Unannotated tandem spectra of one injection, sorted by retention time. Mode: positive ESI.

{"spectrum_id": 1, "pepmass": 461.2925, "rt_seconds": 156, "productMz": [70.0687,98.0584,138.0511,169.1333,170.1403,195.1106,197.1314,251.1392,263.1423,264.1422,318.2155,360.1933,361.1982,364.2189], "RelativeIntensity": [104,81,81,457,85,98,331,116,1000,104,101,976,270,261]}

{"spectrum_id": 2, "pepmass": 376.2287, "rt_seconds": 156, "productMz": [70.0694,71.0706,120.0798,131.0864,145.0579,185.0882,212.1111,217.1275,229.1545,230.1592,243.0870,263.1367,293.0767,356.1561], "RelativeIntensity": [299,93,506,93,99,122,174,212,1000,142,108,230,96,140]}

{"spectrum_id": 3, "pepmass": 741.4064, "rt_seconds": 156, "productMz": [155.0828,183.1467,230.1142,245.1273,246.1376,252.1276,303.1578,337.2209,355.1583,365.2240,484.2868,512.2874,513.2917,594.3201], "RelativeIntensity": [301,322,1000,257,209,253,233,407,226,716,562,589,322,288]}

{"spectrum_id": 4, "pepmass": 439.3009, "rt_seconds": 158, "productMz": [70.0682,86.0987,98.0618,116.0722,126.0563,183.1505,184.1557,211.1448,212.1467,229.1553,255.1712,324.2321,326.2109,327.2117], "RelativeIntensity": [127,123,49,160,21,1000,58,927,78,203,27,34,149,25]}

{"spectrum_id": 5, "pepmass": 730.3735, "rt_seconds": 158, "productMz": [147.1145,167.0835,209.1251,217.1340,218.1334,226.1550,244.1660,245.1609,340.1311,341.1371,391.2358,487.2052,488.2879,730.3630], "RelativeIntensity": [177,52,40,185,65,153,1000,93,160,40,71,43,141,327]}

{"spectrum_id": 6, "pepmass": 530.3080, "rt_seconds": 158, "productMz": [120.0789,127.0889,155.0824,183.1494,217.1344,229.1551,245.1307,252.1341,284.1424,286.1754,302.1474,383.2302,393.2033,530.3007], "RelativeIntensity": [69,214,394,55,223,1000,55,54,62,231,92,229,53,51]}

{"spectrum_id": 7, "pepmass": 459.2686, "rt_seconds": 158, "productMz": [98.0642,126.0563,169.1324,183.1508,195.1103,197.1293,217.1277,263.1390,264.1411,348.2081,360.1929,361.1957,362.1895,364.2273], "RelativeIntensity": [85,91,277,72,57,192,50,1000,115,52,733,176,68,107]}

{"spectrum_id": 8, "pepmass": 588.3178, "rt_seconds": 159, "productMz": [120.0823,166.0848,199.1093,201.1443,213.0870,217.1312,227.1035,229.1310,245.1214,247.1309,263.1429,337.2155,344.1836,440.2573], "RelativeIntensity": [104,131,270,96,247,119,382,121,160,152,119,98,1000,102]}

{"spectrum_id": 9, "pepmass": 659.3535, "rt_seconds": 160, "productMz": [120.0827,141.1036,169.0979,199.1076,217.1344,227.1038,229.1194,245.1258,247.1266,298.1563,316.1661,344.1834,345.1845,491.2510], "RelativeIntensity": [79,145,212,211,80,266,139,74,75,74,86,1000,168,107]}

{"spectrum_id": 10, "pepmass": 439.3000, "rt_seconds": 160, "productMz": [70.0675,86.0968,98.0591,116.0719,143.1143,183.1498,184.1567,211.1433,212.1454,229.1543,230.1587,324.2260,326.2081,327.2077], "RelativeIntensity": [117,89,49,112,35,1000,112,971,111,310,45,45,376,48]}

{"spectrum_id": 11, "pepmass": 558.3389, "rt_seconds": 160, "productMz": [70.0675,98.0575,166.0850,167.1197,171.1494,195.1123,196.1164,199.1447,263.1397,264.1423,326.2004,360.1928,361.1943,362.1937], "RelativeIntensity": [42,19,16,26,76,53,18,61,871,141,16,1000,175,26]}

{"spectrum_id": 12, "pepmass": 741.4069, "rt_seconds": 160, "productMz": [155.0831,183.1495,217.1339,230.1127,240.1706,245.1315,252.1369,302.1454,337.2224,365.2166,440.2562,484.2935,512.2880,594.3126], "RelativeIntensity": [277,233,161,1000,191,158,135,141,410,440,184,488,610,104]}

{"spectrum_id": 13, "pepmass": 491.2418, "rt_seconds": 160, "productMz": [104.0533,116.0718,120.0827,181.0959,201.1057,217.1369,229.1032,245.1264,246.1260,263.1365,328.1720,360.1930,376.1705,450.4800], "RelativeIntensity": [549,239,292,208,599,559,629,589,114,349,160,174,1000,118]}

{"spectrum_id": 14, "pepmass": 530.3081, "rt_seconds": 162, "productMz": [120.0849,127.0871,155.0797,183.1475,217.1344,229.1553,230.1568,284.1393,286.1770,287.1815,302.1471,337.2214,383.2282,393.2177], "RelativeIntensity": [53,218,258,39,100,1000,117,74,212,54,69,43,190,44]}

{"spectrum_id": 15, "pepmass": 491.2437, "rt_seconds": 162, "productMz": [70.0692,104.0568,110.0667,116.0676,120.0813,136.0732,217.1340,218.1381,245.1280,263.1464,312.1750,376.1700,377.1697,466.2410], "RelativeIntensity": [189,164,110,178,297,274,1000,141,709,141,110,384,158,121]}

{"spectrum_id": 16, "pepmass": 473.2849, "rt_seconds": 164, "productMz": [70.0680,120.0827,183.1476,184.1441,187.1055,210.1290,217.1330,218.1368,229.1561,230.1588,245.1236,263.1484,264.1462,376.2273], "RelativeIntensity": [200,134,60,75,47,34,657,45,1000,121,127,41,40,41]}

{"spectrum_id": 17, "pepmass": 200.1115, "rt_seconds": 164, "productMz": [103.0540,130.0679,154.0602,159.0676,168.0750,170.0571,172.0746,173.0893,179.0675,184.0781,185.0838,186.0838,198.0921,200.1078], "RelativeIntensity": [59,174,59,411,194,63,168,67,55,638,393,99,63,1000]}

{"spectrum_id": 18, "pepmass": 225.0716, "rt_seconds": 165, "productMz": [111.0589,120.0467,126.9667,128.0464,152.0415,153.0571,178.0430,178.9859,179.0614,180.0696,197.0755,207.0582,208.0580], "RelativeIntensity": [48,45,30,61,54,36,129,23,1000,141,64,221,48]}

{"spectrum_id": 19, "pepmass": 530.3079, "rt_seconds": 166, "productMz": [120.0842,127.0871,155.0836,156.0862,183.1483,217.1349,229.1562,230.1595,245.1256,284.1405,286.1797,302.1531,383.2293,393.2159], "RelativeIntensity": [118,253,488,31,51,93,1000,104,59,68,106,71,105,31]}

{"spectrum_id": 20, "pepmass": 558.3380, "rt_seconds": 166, "productMz": [70.0698,71.0654,166.0815,167.1111,171.1472,197.1301,199.1454,244.1628,263.1407,264.1422,269.1639,327.2089,360.1933,361.1927], "RelativeIntensity": [57,28,30,36,40,49,62,30,1000,179,27,31,914,190]}

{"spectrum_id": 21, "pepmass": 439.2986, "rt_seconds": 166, "productMz": [70.0778,86.0984,167.0918,183.1491,195.1068,211.1440,228.1004,229.1563,230.1557,235.0747,257.1389,326.2118,327.2183,328.2170], "RelativeIntensity": [45,100,52,234,75,215,42,1000,73,43,43,961,80,68]}

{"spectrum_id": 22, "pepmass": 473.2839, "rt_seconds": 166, "productMz": [120.0829,169.1029,183.1511,194.1373,215.1449,217.1331,218.1416,229.1543,230.1581,245.1225,247.0426,253.1375,358.2034,376.2324], "RelativeIntensity": [147,55,46,42,101,279,43,1000,114,118,71,50,47,45]}

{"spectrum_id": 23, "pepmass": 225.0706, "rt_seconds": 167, "productMz": [130.0341,152.0497,154.0527,159.0692,168.0683,170.0574,178.0288,179.0627,180.0623,181.0750,193.0110,197.0703,207.0567,225.0683], "RelativeIntensity": [58,82,92,49,114,49,88,1000,152,170,58,118,757,208]}

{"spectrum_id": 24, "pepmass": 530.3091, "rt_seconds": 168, "productMz": [70.0681,120.0834,127.0893,155.0831,156.0842,183.1517,217.1355,229.1575,230.1602,245.1296,274.1553,284.1409,302.1534,376.2227], "RelativeIntensity": [36,39,229,372,29,36,25,1000,101,31,39,78,43,22]}

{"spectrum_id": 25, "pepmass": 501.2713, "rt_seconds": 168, "productMz": [70.0679,136.0771,155.0815,183.1478,204.1373,213.0885,217.1344,229.1035,230.1143,233.1292,240.1722,252.1386,261.1234,337.2233], "RelativeIntensity": [93,191,306,114,96,293,134,147,1000,212,101,111,162,342]}

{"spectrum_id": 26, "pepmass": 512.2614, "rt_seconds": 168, "productMz": [119.0503,120.0804,136.0763,217.1342,230.1105,233.1256,245.1289,284.1380,301.1858,359.2002,382.1891,390.1934,501.2908,502.2577], "RelativeIntensity": [420,361,781,1000,411,311,269,438,224,338,338,256,311,384]}

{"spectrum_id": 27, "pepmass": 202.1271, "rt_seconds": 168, "productMz": [120.0399,130.0620,131.0719,144.0924,146.0685,158.0658,159.0684,160.0703,162.0575,173.0797,179.0678,186.0522], "RelativeIntensity": [203,186,136,119,232,237,1000,565,119,220,119,141]}

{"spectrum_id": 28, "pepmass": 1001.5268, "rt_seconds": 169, "productMz": [155.0827,183.1487,229.1537,230.1137,252.1367,337.2247,338.2295,365.2209,366.2233,408.1953,484.3006,594.3276,595.3348,1001.5184], "RelativeIntensity": [247,208,182,640,333,1000,173,586,157,165,156,455,245,222]}

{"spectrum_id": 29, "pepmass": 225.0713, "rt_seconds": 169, "productMz": [140.1411,152.0496,170.0656,171.0629,178.0328,179.0593,180.0606,181.0682,197.0726,207.0596,208.0555,209.1326], "RelativeIntensity": [32,61,56,72,31,1000,120,27,72,292,96,36]}

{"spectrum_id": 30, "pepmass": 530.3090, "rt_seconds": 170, "productMz": [70.0687,120.0828,127.0885,128.0882,155.0830,156.0844,183.1499,217.1341,229.1567,230.1582,274.1535,284.1397,302.1507,399.2027], "RelativeIntensity": [31,49,280,25,384,28,35,31,1000,101,43,75,49,28]}

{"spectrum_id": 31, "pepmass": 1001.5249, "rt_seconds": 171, "productMz": [155.0828,183.1472,229.1566,230.1127,233.1327,252.1361,261.1283,337.2260,338.2288,365.2198,484.2885,577.2850,594.3279,1001.5168], "RelativeIntensity": [244,376,200,563,230,592,232,995,186,1000,189,191,668,555]}

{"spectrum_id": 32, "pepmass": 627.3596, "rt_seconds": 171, "productMz": [155.0826,183.1489,204.0840,217.1336,229.1575,230.1588,245.1291,286.1808,287.1727,302.1468,383.2262,384.2400,440.1368,512.2878], "RelativeIntensity": [213,149,112,256,535,187,273,359,124,204,1000,147,132,126]}

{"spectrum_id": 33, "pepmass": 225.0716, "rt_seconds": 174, "productMz": [152.0507,153.0465,154.0759,154.1601,162.0003,170.0569,171.0558,179.0605,180.0670,181.0759,196.0776,206.0737,207.0554,208.0578], "RelativeIntensity": [105,45,25,36,27,30,28,1000,242,76,20,28,329,54]}

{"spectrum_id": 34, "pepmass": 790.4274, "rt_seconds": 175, "productMz": [136.0776,155.0835,217.1266,229.1560,233.1265,245.1264,261.1297,268.1599,286.1790,337.2184,383.2300,384.2256,530.2993,790.4181], "RelativeIntensity": [122,162,90,723,160,179,143,85,346,188,1000,209,121,186]}

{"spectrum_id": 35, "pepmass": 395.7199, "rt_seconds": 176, "productMz": [70.0672,120.0797,127.0884,136.0748,137.0716,155.0793,217.1350,218.1432,233.1299,245.1300,246.1383,261.1266,286.1744,302.1510], "RelativeIntensity": [420,230,282,805,177,155,1000,160,635,458,157,233,193,265]}

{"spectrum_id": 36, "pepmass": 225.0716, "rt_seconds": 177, "productMz": [125.0919,128.0535,129.0508,130.0391,152.0498,170.0585,179.0616,180.0666,181.0780,182.0825,197.0733,207.0542,208.0857,212.0552], "RelativeIntensity": [27,25,25,39,132,42,1000,348,149,40,91,460,34,39]}

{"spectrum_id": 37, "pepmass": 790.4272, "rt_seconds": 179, "productMz": [136.0727,155.0826,217.1311,229.1556,230.1577,233.1314,245.1298,261.1239,286.1766,383.2299,384.2317,408.1884,530.2927,531.3040], "RelativeIntensity": [66,147,106,545,90,129,92,83,360,1000,203,107,77,69]}

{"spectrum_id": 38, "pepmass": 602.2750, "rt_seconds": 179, "productMz": [167.0780,168.0845,213.1241,217.1329,218.1318,229.1589,233.1236,243.0795,245.1288,246.1329,263.1423,312.1430,340.1328,360.1902], "RelativeIntensity": [121,92,108,1000,90,107,94,156,404,99,108,101,239,149]}

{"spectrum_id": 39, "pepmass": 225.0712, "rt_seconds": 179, "productMz": [152.0450,153.0492,170.0654,171.0533,175.9931,179.0608,180.0608,181.0779,182.1428,197.0726,206.1013,207.0590,208.0599,225.0721], "RelativeIntensity": [40,48,55,31,27,1000,182,111,27,28,32,294,116,90]}

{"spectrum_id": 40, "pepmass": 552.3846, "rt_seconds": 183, "productMz": [70.0694,116.0715,183.1466,193.0991,211.1450,212.1523,229.1544,230.1626,244.1315,306.2233,324.2346,342.2284,440.2931,457.6523], "RelativeIntensity": [44,97,345,40,718,78,1000,124,82,56,67,59,46,49]}

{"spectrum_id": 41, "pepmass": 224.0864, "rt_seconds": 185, "productMz": [120.0395,128.0461,152.0496,153.0493,170.0588,171.0570,179.0597,180.0642,181.0737,196.0881,197.0833,206.0735,207.0545,208.0545], "RelativeIntensity": [19,15,78,76,16,53,1000,136,50,49,20,15,359,77]}

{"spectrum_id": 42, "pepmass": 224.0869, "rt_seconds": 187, "productMz": [128.0460,130.0357,130.1026,152.0480,153.0409,154.0491,170.0589,171.0536,179.0597,180.0651,181.0739,207.0549,208.0574,224.0838], "RelativeIntensity": [22,24,23,141,26,23,31,34,1000,148,71,259,116,72]}

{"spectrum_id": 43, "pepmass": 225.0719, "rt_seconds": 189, "productMz": [140.0652,152.0535,153.0434,159.0655,170.0597,171.0558,172.0576,179.0609,180.0646,181.0786,184.0746,197.0783,207.0535,212.0496], "RelativeIntensity": [38,32,119,38,67,70,39,1000,223,46,46,51,162,55]}

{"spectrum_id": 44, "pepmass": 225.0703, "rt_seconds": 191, "productMz": [134.0509,143.0531,152.0521,153.0512,170.0650,178.0326,179.0605,180.0640,181.0778,197.0743,198.0913,207.0581,208.0571,209.0580], "RelativeIntensity": [35,39,78,99,47,161,1000,414,43,61,36,188,86,38]}

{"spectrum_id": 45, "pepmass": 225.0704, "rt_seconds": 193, "productMz": [97.9677,120.0378,130.0373,153.1199,171.0473,179.0610,180.0651,181.0654,184.0690,197.0706,198.0729,207.0572,208.0604,209.0765], "RelativeIntensity": [46,55,43,63,109,1000,312,51,48,48,44,449,214,48]}

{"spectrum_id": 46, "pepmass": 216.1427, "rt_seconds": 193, "productMz": [103.9552,130.0703,153.0568,158.0584,159.0686,160.0774,172.0756,186.1038,214.1672,216.1394], "RelativeIntensity": [22,35,48,32,768,74,66,21,22,1000]}

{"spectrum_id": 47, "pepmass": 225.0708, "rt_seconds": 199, "productMz": [152.0501,153.0409,159.0660,170.0571,171.0521,179.0603,180.0676,181.0726,184.0603,197.0718,198.0906,207.0549,208.0577,225.0697], "RelativeIntensity": [96,40,22,31,32,1000,211,24,31,50,21,217,51,75]}

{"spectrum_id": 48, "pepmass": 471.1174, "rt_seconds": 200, "productMz": [70.0691,134.0730,179.0584,211.0904,221.0971,227.1086,244.1706,245.9967,247.0474,250.0221,286.1764,390.0673,437.1049,439.1864], "RelativeIntensity": [172,125,100,130,121,130,84,105,1000,105,88,109,79,130]}

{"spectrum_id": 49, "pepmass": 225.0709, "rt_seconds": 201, "productMz": [120.0465,130.0403,152.0479,153.0478,170.0643,171.0558,179.0603,180.0656,181.0666,184.0746,197.0686,207.0544,208.0596,212.0589], "RelativeIntensity": [17,28,93,34,34,18,1000,304,38,12,33,310,52,22]}

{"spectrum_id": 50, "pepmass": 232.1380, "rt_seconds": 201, "productMz": [105.0303,130.0664,131.0788,144.0469,146.0573,158.0631,159.0688,160.0670,162.0541,172.0742,175.0651,186.0903,187.0937,232.1350], "RelativeIntensity": [74,113,95,84,89,175,701,84,335,221,190,459,169,1000]}

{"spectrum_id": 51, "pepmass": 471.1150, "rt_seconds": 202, "productMz": [155.0823,171.1057,180.0666,211.1463,232.1316,243.0765,244.1644,246.1478,247.0490,248.0548,252.0322,289.1066,393.1205,436.1999], "RelativeIntensity": [74,88,71,88,85,101,74,79,1000,291,66,96,77,79]}

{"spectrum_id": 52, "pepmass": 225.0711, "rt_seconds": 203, "productMz": [128.0496,130.0402,152.0500,153.0465,170.0582,171.0546,179.0609,180.0653,181.0726,197.0719,207.0553,208.0579,212.0581], "RelativeIntensity": [11,13,87,31,38,34,1000,248,18,47,315,59,12]}

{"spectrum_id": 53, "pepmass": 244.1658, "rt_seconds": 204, "productMz": [132.0534,159.0709,160.0669,172.0769,173.0885,175.0638,176.0689,183.0727,184.0743,197.0873,198.0909,216.1119,242.1570,244.1696], "RelativeIntensity": [191,454,109,188,88,109,236,98,313,143,167,90,109,1000]}

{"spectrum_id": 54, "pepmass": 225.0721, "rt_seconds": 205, "productMz": [128.0515,130.0419,152.0510,153.0469,170.0609,171.0562,179.0614,180.0645,181.0683,197.0707,198.0737,207.0564,208.0587,212.0566], "RelativeIntensity": [11,14,110,38,20,43,1000,262,18,59,12,305,66,10]}

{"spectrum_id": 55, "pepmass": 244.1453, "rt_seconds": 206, "productMz": [128.0461,159.0663,172.0738,173.0784,175.0608,183.0695,184.0777,185.0825,187.0440,197.0873,198.0925,203.0921,212.1053,242.1492], "RelativeIntensity": [186,1000,485,253,330,232,474,629,186,356,598,175,227,196]}

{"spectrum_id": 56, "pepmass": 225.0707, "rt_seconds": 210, "productMz": [102.0379,130.0374,146.0574,152.0518,153.0504,171.0523,179.0602,180.0685,181.0709,197.0705,207.0556,208.0557,212.0541,225.0702], "RelativeIntensity": [33,49,33,81,33,32,1000,566,69,140,222,94,63,81]}

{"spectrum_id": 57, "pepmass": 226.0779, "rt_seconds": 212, "productMz": [152.0568,153.0378,165.1140,171.0639,171.8986,179.0607,180.0671,181.0701,184.0571,186.0646,197.0662,207.0533,210.1377,212.0603], "RelativeIntensity": [110,140,73,65,73,1000,613,155,65,71,82,522,62,183]}

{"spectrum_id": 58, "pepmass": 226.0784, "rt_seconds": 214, "productMz": [70.0694,99.0243,102.0343,152.0534,179.0595,180.0705,181.0653,182.0826,183.0576,196.0600,197.0788,207.0534,212.0616,213.0635], "RelativeIntensity": [45,42,82,73,710,1000,179,42,94,53,62,276,95,45]}

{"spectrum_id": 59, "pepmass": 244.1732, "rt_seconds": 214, "productMz": [79.0468,98.0563,159.0669,160.0715,167.0778,172.0746,173.0785,175.0586,184.0794,185.0862,186.0923,190.1608,201.1171,244.1716], "RelativeIntensity": [36,45,403,40,32,268,77,82,61,69,54,33,34,1000]}

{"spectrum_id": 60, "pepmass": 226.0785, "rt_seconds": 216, "productMz": [154.0681,168.1009,170.0653,179.0614,180.0681,181.0717,184.0603,185.0576,196.0331,207.0567,208.0627,209.1321,212.0570,213.0642], "RelativeIntensity": [26,34,47,496,1000,173,30,23,37,49,33,35,193,27]}

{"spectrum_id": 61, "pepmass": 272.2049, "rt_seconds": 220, "productMz": [159.0662,160.0734,161.0521,168.0839,172.0732,173.0872,176.0686,184.0753,185.0845,186.0861,198.0906,255.1990,270.1846,272.2008], "RelativeIntensity": [200,188,67,55,376,121,59,468,241,370,93,59,447,1000]}

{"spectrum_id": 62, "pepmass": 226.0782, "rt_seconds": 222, "productMz": [153.0565,155.0661,156.0678,179.0612,180.0685,181.0741,182.0733,184.0627,193.8698,195.0520,207.0604,209.0598,212.0602,214.0549], "RelativeIntensity": [46,67,50,496,1000,196,83,72,26,30,34,22,142,26]}

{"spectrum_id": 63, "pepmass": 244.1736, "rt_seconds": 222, "productMz": [133.0710,146.0647,158.0649,159.0668,160.0759,162.0567,172.0745,173.0853,184.0722,185.0854,186.0800,198.1085,199.0930,242.1549], "RelativeIntensity": [53,48,101,1000,234,56,254,82,237,87,99,50,56,159]}

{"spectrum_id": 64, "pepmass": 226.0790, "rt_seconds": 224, "productMz": [152.0534,153.0568,154.0662,155.0743,179.0626,180.0685,180.9805,181.0749,182.0900,184.0627,207.0538,208.0577,212.0614,213.0559], "RelativeIntensity": [28,81,109,28,351,1000,26,280,55,36,111,49,74,71]}

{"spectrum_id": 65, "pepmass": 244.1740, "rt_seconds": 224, "productMz": [104.9062,158.0623,159.0670,160.0725,171.1057,172.0753,173.0883,175.0603,184.0746,185.0791,186.0880,188.0654,200.1037,242.1548], "RelativeIntensity": [45,88,1000,140,61,417,70,51,258,131,102,56,129,207]}

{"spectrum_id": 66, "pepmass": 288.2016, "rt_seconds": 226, "productMz": [156.0844,158.0609,159.0685,160.0772,172.0770,174.0545,184.0785,185.0819,186.0861,188.0746,198.0938,270.1871,271.1880,286.1832], "RelativeIntensity": [49,48,480,100,147,61,135,105,71,56,137,1000,233,109]}

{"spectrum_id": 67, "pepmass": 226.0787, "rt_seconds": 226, "productMz": [152.0494,153.0581,154.0581,170.0654,178.0370,179.0626,180.0686,181.0729,182.0848,183.0559,199.0974,208.0663,209.0678,212.0609], "RelativeIntensity": [33,50,53,19,20,422,1000,257,19,23,18,46,29,76]}

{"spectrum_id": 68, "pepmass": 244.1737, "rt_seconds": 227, "productMz": [132.0773,147.0608,158.0674,159.0696,160.0692,172.0754,173.0807,175.0643,184.0770,185.0825,198.0913,224.2558,242.1583,244.1704], "RelativeIntensity": [25,24,42,489,42,274,51,132,143,65,40,26,166,1000]}

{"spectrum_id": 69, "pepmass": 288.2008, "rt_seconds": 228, "productMz": [159.0671,172.0773,176.0691,183.0730,184.0718,185.0776,186.0880,196.0777,198.0893,200.1058,216.1122,270.1870,271.1869,286.1829], "RelativeIntensity": [682,226,297,258,275,237,272,184,304,194,170,1000,311,512]}

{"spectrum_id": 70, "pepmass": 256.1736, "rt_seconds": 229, "productMz": [158.0631,159.0683,162.0572,172.0776,175.0615,176.0691,183.0687,184.0753,185.0820,186.0560,188.0714,198.0910,199.0951,212.1038], "RelativeIntensity": [162,617,303,259,284,114,331,1000,118,322,107,933,166,173]}

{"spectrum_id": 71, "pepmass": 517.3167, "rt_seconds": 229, "productMz": [159.0768,162.0572,201.0809,242.1535,244.1613,256.1680,258.1540,260.1621,261.1697,272.2149,292.1714,410.4455,433.2499,469.2197], "RelativeIntensity": [59,67,49,73,63,122,562,1000,181,57,53,69,53,55]}

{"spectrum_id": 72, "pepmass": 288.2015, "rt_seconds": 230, "productMz": [159.0685,160.0696,162.0547,170.0733,172.0648,175.0606,183.0619,186.0551,187.0842,188.0741,190.0900,198.0900,270.1923,286.1871], "RelativeIntensity": [1000,320,223,134,182,320,145,268,219,216,152,435,256,350]}

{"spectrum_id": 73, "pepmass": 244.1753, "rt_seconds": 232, "productMz": [120.0458,130.0671,145.0522,158.0598,159.0683,160.0730,172.0755,173.0814,177.0432,184.0804,185.0829,186.0852,242.1543,244.1714], "RelativeIntensity": [10,11,7,21,504,66,188,48,6,26,23,10,24,1000]}

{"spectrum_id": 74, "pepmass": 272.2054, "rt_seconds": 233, "productMz": [159.0682,160.0725,168.0786,172.0732,173.0833,175.0639,176.0692,184.0756,185.0800,186.0892,198.0891,199.0973,270.1866,272.2020], "RelativeIntensity": [402,67,43,216,33,108,31,240,181,52,33,34,531,1000]}

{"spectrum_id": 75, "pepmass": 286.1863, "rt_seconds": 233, "productMz": [146.0626,158.0560,159.0657,160.0753,172.0685,175.0687,183.0672,184.0760,185.0725,188.0738,198.0940,200.1031,226.1201,286.1822], "RelativeIntensity": [152,200,291,142,154,120,144,267,203,127,249,132,210,1000]}

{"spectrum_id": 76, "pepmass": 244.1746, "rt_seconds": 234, "productMz": [120.0535,130.0641,158.0628,159.0676,160.0722,162.0571,172.0758,173.0827,184.0738,185.0781,186.0606,201.0754,202.0853,242.1569], "RelativeIntensity": [33,45,51,1000,229,30,509,160,72,61,237,33,47,40]}

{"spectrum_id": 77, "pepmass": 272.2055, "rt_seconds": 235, "productMz": [158.0628,159.0669,160.0736,161.0752,172.0767,173.0842,175.0627,184.0770,185.0805,186.0891,187.0900,198.0883,270.1851,272.2017], "RelativeIntensity": [35,552,81,36,263,39,47,354,258,104,33,34,499,1000]}

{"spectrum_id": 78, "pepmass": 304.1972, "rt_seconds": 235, "productMz": [132.0455,159.0666,172.0783,175.0653,176.0671,177.0685,184.0772,185.0805,186.0509,198.0908,240.1393,286.1822,287.1819,288.1862], "RelativeIntensity": [78,401,105,61,164,70,140,85,128,157,74,1000,306,64]}

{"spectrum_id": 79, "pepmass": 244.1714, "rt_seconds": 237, "productMz": [92.0659,139.0559,147.0524,159.0681,160.0666,161.0763,172.0770,173.0826,175.0719,177.0680,186.0585,187.0699,201.0892,202.0869], "RelativeIntensity": [130,155,105,1000,135,185,231,147,139,130,395,109,206,126]}

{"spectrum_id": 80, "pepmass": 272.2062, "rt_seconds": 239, "productMz": [159.0681,160.0759,168.0835,172.0759,173.0803,175.0639,176.0756,184.0744,185.0825,186.0918,188.0703,198.0906,199.0966,270.1865], "RelativeIntensity": [848,117,87,463,74,113,53,915,467,189,64,89,85,1000]}

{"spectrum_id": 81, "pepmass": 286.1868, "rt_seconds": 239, "productMz": [145.0477,146.0595,147.0722,158.0437,159.0722,162.0546,172.0753,175.0636,183.0717,184.0760,198.0894,199.0945,226.1201,284.2034], "RelativeIntensity": [225,205,219,249,638,785,256,823,341,543,1000,246,232,253]}

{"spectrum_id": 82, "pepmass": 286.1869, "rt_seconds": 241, "productMz": [146.0595,158.0642,159.0666,162.0553,172.0780,174.0589,175.0639,176.0696,184.0757,185.0824,186.0645,188.0717,198.0898,284.2004], "RelativeIntensity": [159,183,797,267,209,203,1000,224,672,185,317,323,920,248]}

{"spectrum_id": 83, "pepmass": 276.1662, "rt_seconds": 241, "productMz": [129.0651,146.0586,147.0660,159.0680,162.0569,172.0809,175.0631,188.0712,189.0749,190.0900,202.0854,217.0809,273.2003,274.1811], "RelativeIntensity": [63,171,154,184,86,84,987,309,158,76,186,74,201,1000]}

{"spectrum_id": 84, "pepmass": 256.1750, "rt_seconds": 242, "productMz": [133.0491,146.0572,147.0681,159.0657,172.0726,175.0622,184.0713,185.0827,186.0549,187.0440,188.0715,189.0807,198.0908,200.0680], "RelativeIntensity": [77,220,253,346,322,1000,195,132,887,80,80,80,80,181]}

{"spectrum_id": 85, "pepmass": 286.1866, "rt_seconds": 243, "productMz": [146.0610,158.0609,159.0689,162.0568,172.0796,175.0627,176.0727,183.0647,184.0760,186.0838,188.0752,198.0948,202.0832,286.1826], "RelativeIntensity": [135,218,688,235,326,401,169,137,523,153,200,555,124,1000]}

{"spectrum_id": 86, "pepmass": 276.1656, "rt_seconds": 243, "productMz": [146.0590,147.0659,159.0701,160.0760,162.0572,172.0746,173.0816,175.0638,176.0663,188.0737,202.0811,273.2042,274.1845,276.1636], "RelativeIntensity": [44,53,103,41,70,115,84,735,89,227,68,120,1000,193]}

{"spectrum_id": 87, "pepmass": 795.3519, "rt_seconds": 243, "productMz": [199.1693,295.1974,305.1141,409.1616,410.1726,411.1692,414.9650,419.2741,458.0613,548.3239,625.1591], "RelativeIntensity": [59,81,53,1000,346,79,61,48,48,148,56]}

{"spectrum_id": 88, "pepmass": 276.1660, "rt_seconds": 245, "productMz": [130.0667,142.0641,146.0561,147.0700,159.0670,175.0624,176.0686,178.0455,179.0847,186.0878,188.0698,202.0841,273.2000,274.1836], "RelativeIntensity": [69,53,96,197,172,622,92,111,82,92,148,104,234,1000]}

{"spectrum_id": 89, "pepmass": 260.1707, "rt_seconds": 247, "productMz": [130.0654,146.0596,147.0677,148.0709,159.0699,172.0785,174.0558,175.0640,176.0672,186.0573,188.0702,189.0775,202.0867,258.1790], "RelativeIntensity": [29,116,167,16,20,17,16,1000,136,30,158,41,18,46]}

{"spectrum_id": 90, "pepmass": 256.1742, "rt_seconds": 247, "productMz": [147.0700,159.0688,162.0490,172.0787,173.0839,175.0634,176.0775,184.0728,185.0816,186.0591,188.0714,189.0810,200.0697,216.0963], "RelativeIntensity": [332,822,154,447,154,894,226,438,505,1000,630,159,163,168]}

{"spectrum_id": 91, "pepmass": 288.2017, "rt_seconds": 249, "productMz": [158.0622,159.0683,160.0725,162.0532,172.0758,175.0633,176.0692,183.0659,184.0771,186.0821,187.0905,198.0926,199.0973,286.1819], "RelativeIntensity": [97,1000,197,137,390,249,118,155,358,200,96,557,115,757]}

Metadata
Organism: Pseudomonas aeruginosa
Acquired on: microTOF LC
Extract: ethyl acetate/methanol
Genotype: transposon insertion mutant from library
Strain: PA14
Study: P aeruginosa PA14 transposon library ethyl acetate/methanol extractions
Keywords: proteomics
